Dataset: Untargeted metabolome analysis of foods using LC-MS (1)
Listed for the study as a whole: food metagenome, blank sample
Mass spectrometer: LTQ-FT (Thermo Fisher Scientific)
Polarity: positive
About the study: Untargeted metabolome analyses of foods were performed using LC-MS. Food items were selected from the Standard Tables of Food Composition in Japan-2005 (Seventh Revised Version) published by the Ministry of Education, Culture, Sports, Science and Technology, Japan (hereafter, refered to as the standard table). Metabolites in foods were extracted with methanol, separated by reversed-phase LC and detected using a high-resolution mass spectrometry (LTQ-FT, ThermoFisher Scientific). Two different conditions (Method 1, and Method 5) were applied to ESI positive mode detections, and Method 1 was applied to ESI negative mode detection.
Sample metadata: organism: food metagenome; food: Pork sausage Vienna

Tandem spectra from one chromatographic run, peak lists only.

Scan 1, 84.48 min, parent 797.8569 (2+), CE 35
{"mass": [642.3411],
 "i": [999]}

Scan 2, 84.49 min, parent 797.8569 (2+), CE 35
{"mass": [642.3701],
 "i": [999]}

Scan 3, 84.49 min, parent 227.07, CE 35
{"mass": [199.0543, 197.0831, 169.0807, 141.0558, 209.0707, 171.1092],
 "i": [999, 835, 616, 63, 46, 10]}

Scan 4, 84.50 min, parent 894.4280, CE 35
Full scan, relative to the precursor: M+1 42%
{"mass": [583.1526, 876.4162, 809.5595, 775.4908, 312.2144, 818.7964, 581.8952, 504.7946, 408.0587, 814.5657],
 "i": [999, 211, 130, 104, 89, 80, 79, 69, 62, 60]}

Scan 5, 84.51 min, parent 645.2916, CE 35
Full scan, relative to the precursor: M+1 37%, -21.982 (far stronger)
{"mass": [334.1552],
 "i": [999]}

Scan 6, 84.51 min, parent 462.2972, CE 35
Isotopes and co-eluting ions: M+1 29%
{"mass": [444.2933, 308.3686, 247.2145, 388.3582],
 "i": [999, 284, 19, 11]}

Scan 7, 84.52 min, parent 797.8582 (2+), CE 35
{"mass": [642.2871, 642.9449],
 "i": [999, 48]}

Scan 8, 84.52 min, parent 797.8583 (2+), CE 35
{"mass": [642.3444],
 "i": [999]}

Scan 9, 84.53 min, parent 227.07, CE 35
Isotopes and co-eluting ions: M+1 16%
{"mass": [199.0072, 197.0298, 169.0603, 141.0584, 209.1229],
 "i": [999, 795, 609, 86, 56]}

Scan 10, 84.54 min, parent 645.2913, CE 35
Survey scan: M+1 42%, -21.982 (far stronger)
{"mass": [334.2482],
 "i": [999]}

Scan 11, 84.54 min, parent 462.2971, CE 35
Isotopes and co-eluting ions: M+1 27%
{"mass": [444.3305, 308.3534, 247.1747, 388.3574],
 "i": [999, 326, 27, 19]}

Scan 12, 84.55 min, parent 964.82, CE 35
{"mass": [928.1216, 946.8528, 277.9459, 905.6392, 652.6876, 546.6823, 481.9251, 920.6519, 792.8178, 824.5595],
 "i": [999, 972, 875, 819, 795, 756, 743, 702, 586, 573]}

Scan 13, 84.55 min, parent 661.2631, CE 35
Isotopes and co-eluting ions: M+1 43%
{"mass": [643.5980, 576.2917, 629.5872, 615.3918, 616.6379, 334.0240, 398.0342, 558.4306, 449.0663, 511.5179],
 "i": [999, 405, 365, 230, 215, 214, 199, 191, 182, 176]}

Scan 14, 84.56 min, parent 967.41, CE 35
{"mass": [750.6987, 810.6798, 487.3510, 444.5405, 504.4713, 489.2251, 505.1941, 462.5397, 367.4539, 726.1619],
 "i": [999, 697, 646, 634, 566, 532, 487, 477, 468, 462]}

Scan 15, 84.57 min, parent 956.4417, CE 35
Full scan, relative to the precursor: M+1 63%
{"mass": [822.5539, 916.9982, 644.6376, 898.8591, 608.0562, 600.5580, 918.0144, 591.2665, 635.4584, 870.6356],
 "i": [999, 553, 478, 427, 410, 384, 303, 276, 216, 189]}

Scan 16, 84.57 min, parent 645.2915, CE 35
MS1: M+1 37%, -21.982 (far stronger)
{"mass": [334.1559],
 "i": [999]}

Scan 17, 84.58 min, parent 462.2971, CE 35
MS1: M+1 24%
{"mass": [444.4102, 290.3403, 388.3946],
 "i": [999, 38, 16]}

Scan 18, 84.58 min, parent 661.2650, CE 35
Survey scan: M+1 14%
{"mass": [339.9896, 628.7989, 548.6115, 643.3650, 349.2499, 350.1354, 454.2106, 644.2552, 244.2080, 313.3240],
 "i": [999, 579, 524, 457, 279, 257, 181, 150, 112, 83]}

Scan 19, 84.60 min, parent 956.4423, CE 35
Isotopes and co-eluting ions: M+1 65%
{"mass": [898.7890, 923.7796, 906.0828, 544.4043, 899.9620, 919.7491, 871.1303, 526.4262, 800.5449, 895.5983],
 "i": [999, 987, 985, 661, 501, 467, 458, 406, 369, 337]}

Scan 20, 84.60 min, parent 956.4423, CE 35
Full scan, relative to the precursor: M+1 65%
{"mass": [646.3762, 917.0957, 854.0280, 898.9704, 509.2686, 939.3768, 645.4625, 875.6469, 594.7923, 868.2451],
 "i": [999, 918, 527, 438, 321, 249, 227, 179, 140, 126]}

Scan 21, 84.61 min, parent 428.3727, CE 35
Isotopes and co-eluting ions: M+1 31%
{"mass": [369.3170, 267.2063, 285.3326, 137.0537, 151.0106],
 "i": [999, 248, 24, 16, 11]}

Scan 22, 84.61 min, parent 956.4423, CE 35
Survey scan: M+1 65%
{"mass": [770.8923, 646.5959, 940.0563, 647.4475, 362.2885, 938.9556, 803.0990, 476.1668, 497.6904, 805.6274],
 "i": [999, 553, 514, 349, 340, 340, 332, 304, 287, 285]}

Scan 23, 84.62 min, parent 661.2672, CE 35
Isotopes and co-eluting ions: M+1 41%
{"mass": [576.0120, 347.1099, 642.5711, 643.7703, 481.1489, 544.3411, 270.0798, 350.2564, 589.6229, 573.1137],
 "i": [999, 900, 812, 798, 769, 695, 636, 454, 443, 412]}

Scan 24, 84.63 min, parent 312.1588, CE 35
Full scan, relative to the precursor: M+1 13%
{"mass": [227.0027, 111.9037, 163.9785, 199.0847],
 "i": [999, 65, 26, 14]}

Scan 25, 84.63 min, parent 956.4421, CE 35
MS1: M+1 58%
{"mass": [923.9614, 899.7297, 898.9882, 900.9706, 944.1790, 578.2722, 926.3926, 938.4780, 428.5082, 769.9891],
 "i": [999, 832, 570, 506, 494, 445, 383, 313, 285, 253]}

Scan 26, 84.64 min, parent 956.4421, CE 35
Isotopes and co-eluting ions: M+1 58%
{"mass": [801.1700, 871.2196, 887.0529, 746.6048, 723.2635, 512.8599, 691.9156, 669.6219],
 "i": [999, 805, 707, 332, 295, 239, 171, 158]}

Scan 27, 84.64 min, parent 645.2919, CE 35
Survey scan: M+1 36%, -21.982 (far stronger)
{"mass": [334.2164, 335.2865, 490.5023, 628.0462, 345.1871, 317.0320, 254.0870],
 "i": [999, 812, 36, 21, 13, 13, 10]}

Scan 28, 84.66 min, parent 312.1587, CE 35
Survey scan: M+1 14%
{"mass": [227.0328, 111.9807, 164.0032, 199.0685],
 "i": [999, 81, 36, 14]}

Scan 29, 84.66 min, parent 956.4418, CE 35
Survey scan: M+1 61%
{"mass": [915.2534, 549.4419, 939.2723, 478.0416, 493.4901, 785.3284, 411.7470, 646.4343, 782.8652, 689.6907],
 "i": [999, 792, 736, 476, 261, 237, 165, 147, 106, 90]}

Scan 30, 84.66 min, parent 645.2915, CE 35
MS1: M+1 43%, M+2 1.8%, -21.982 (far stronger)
{"mass": [334.2297, 335.2953, 373.7354],
 "i": [999, 758, 12]}

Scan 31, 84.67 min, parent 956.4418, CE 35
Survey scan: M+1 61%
{"mass": [619.0556, 526.4940, 647.2786, 572.2603, 305.0205, 642.2913],
 "i": [999, 859, 782, 384, 192, 171]}

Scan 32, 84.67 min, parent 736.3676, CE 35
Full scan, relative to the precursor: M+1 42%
{"mass": [690.3757, 716.8087, 718.6310, 425.4147, 623.4036, 209.0252, 568.0060, 651.2912, 511.4301, 717.9689],
 "i": [999, 676, 370, 337, 266, 145, 133, 124, 116, 83]}

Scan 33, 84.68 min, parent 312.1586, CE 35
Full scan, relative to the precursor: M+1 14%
{"mass": [227.0502, 111.9162, 164.0350, 199.0321],
 "i": [999, 73, 20, 11]}

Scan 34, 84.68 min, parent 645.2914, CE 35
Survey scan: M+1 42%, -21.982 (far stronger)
{"mass": [334.1559, 335.2202, 600.5549],
 "i": [999, 805, 13]}

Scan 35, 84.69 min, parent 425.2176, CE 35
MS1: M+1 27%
{"mass": [312.1779],
 "i": [999]}

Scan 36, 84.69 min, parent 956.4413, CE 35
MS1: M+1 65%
{"mass": [646.9754, 588.0141, 761.7314, 625.3029, 840.7399, 690.2388, 790.1219, 427.9681, 601.4020, 940.3879],
 "i": [999, 965, 761, 749, 624, 514, 367, 293, 290, 266]}

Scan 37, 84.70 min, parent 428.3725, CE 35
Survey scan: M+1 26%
{"mass": [369.2656, 370.3049, 267.0676, 268.0554, 248.9836, 143.9451, 137.0452, 164.9366],
 "i": [999, 355, 283, 95, 40, 14, 11, 10]}

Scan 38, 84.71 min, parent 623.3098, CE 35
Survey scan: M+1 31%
{"mass": [312.1522, 227.0147],
 "i": [999, 116]}

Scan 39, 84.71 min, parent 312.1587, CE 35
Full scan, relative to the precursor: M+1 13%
{"mass": [228.0229, 227.0543, 111.9906, 113.0564, 164.0631, 165.0766, 199.0794, 197.0820],
 "i": [999, 869, 116, 58, 49, 39, 19, 10]}

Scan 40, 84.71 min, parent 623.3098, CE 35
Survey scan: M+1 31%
{"mass": [313.2076, 312.1690, 314.2581, 226.9802, 228.1244, 524.5890, 462.4830, 412.2853, 228.9673, 325.0964],
 "i": [999, 763, 610, 75, 63, 35, 25, 19, 17, 16]}

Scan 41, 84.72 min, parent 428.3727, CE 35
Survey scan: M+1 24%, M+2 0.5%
{"mass": [369.2580, 370.3887, 267.0985, 268.0359, 285.3176, 286.2625, 143.9650],
 "i": [999, 299, 278, 76, 22, 14, 12]}

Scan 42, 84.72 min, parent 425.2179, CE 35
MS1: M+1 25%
{"mass": [312.1928],
 "i": [999]}

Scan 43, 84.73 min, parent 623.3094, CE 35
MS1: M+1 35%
{"mass": [312.1535, 227.0146],
 "i": [999, 114]}

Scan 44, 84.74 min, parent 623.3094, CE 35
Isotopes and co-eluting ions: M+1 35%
{"mass": [312.1832, 313.2621, 227.1383, 228.1471, 197.1421],
 "i": [999, 122, 76, 23, 10]}

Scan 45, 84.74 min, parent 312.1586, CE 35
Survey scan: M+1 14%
{"mass": [228.1292, 227.0539, 111.9558, 164.0641, 113.0524, 165.0743],
 "i": [999, 889, 119, 66, 35, 29]}

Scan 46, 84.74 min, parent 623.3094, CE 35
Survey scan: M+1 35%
{"mass": [313.2145, 312.1517, 314.3319, 227.0928, 228.1369, 229.1658, 607.6704, 593.1776, 199.1344, 378.2054],
 "i": [999, 869, 700, 107, 97, 43, 40, 29, 19, 14]}

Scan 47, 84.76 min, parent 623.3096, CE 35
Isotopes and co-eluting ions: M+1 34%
{"mass": [312.1655, 227.0349, 199.0047],
 "i": [999, 88, 11]}

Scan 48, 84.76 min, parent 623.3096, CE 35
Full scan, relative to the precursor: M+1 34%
{"mass": [312.2152, 313.1630, 227.1541, 199.1125],
 "i": [999, 80, 75, 11]}

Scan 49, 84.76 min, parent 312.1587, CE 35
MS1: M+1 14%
{"mass": [227.0322, 228.1219, 111.9447, 164.0825, 113.0134, 165.0499, 199.0199, 200.2320],
 "i": [999, 919, 127, 72, 60, 25, 23, 11]}

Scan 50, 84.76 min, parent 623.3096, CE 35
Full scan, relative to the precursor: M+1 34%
{"mass": [313.2048, 314.2021, 312.1545, 227.0691, 228.0992, 509.7785, 229.1098, 455.2546, 198.2062, 373.1837],
 "i": [999, 807, 661, 109, 71, 42, 32, 18, 18, 14]}

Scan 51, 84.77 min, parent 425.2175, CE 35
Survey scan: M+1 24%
{"mass": [312.1576, 406.0138, 415.7956],
 "i": [999, 12, 10]}

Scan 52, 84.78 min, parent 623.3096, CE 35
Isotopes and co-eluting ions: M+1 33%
{"mass": [312.1577, 227.1679, 199.1203],
 "i": [999, 76, 11]}

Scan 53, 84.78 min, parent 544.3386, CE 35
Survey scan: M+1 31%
{"mass": [526.5062, 184.0750, 525.8500],
 "i": [999, 590, 28]}

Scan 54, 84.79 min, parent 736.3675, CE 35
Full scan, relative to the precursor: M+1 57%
{"mass": [718.3162, 425.3992, 211.8559, 605.6030, 690.3227, 321.3266, 692.4790, 393.7528, 671.9973, 407.4053],
 "i": [999, 418, 408, 318, 314, 258, 188, 171, 159, 155]}

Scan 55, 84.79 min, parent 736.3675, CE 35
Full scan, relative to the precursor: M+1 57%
{"mass": [719.2371, 428.4492, 702.4971, 714.5519, 662.1120, 426.4178, 565.3256, 391.3936, 522.2423, 530.4448],
 "i": [999, 576, 348, 260, 255, 237, 178, 158, 153, 145]}

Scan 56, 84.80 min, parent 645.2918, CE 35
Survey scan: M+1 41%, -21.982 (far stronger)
{"mass": [334.2323, 336.2516, 335.2211, 629.8644, 531.0737, 628.2914, 598.7484, 393.1848, 615.3790, 606.9068],
 "i": [999, 914, 890, 85, 78, 75, 68, 60, 43, 42]}

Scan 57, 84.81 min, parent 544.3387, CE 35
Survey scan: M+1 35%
{"mass": [526.4427, 183.9678],
 "i": [999, 663]}

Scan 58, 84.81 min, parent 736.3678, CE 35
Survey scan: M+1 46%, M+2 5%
{"mass": [578.7927, 247.8453, 717.9047, 583.6078, 718.7774, 687.7072, 523.4061, 690.5120, 468.4023, 589.3115],
 "i": [999, 744, 634, 591, 518, 419, 407, 310, 282, 247]}

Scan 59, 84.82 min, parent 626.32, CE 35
{"mass": [313.2336, 314.2332, 315.2404, 312.3768, 608.3447, 542.3322, 585.3135, 226.9994, 611.5058, 464.7367],
 "i": [999, 621, 462, 460, 416, 344, 76, 75, 65, 63]}

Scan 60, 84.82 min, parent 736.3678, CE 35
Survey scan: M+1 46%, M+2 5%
{"mass": [428.3499, 707.2883, 546.4542, 381.1882, 593.1708, 701.4896, 426.3598, 587.4467, 251.1582, 720.5322],
 "i": [999, 746, 636, 483, 476, 345, 290, 278, 245, 232]}
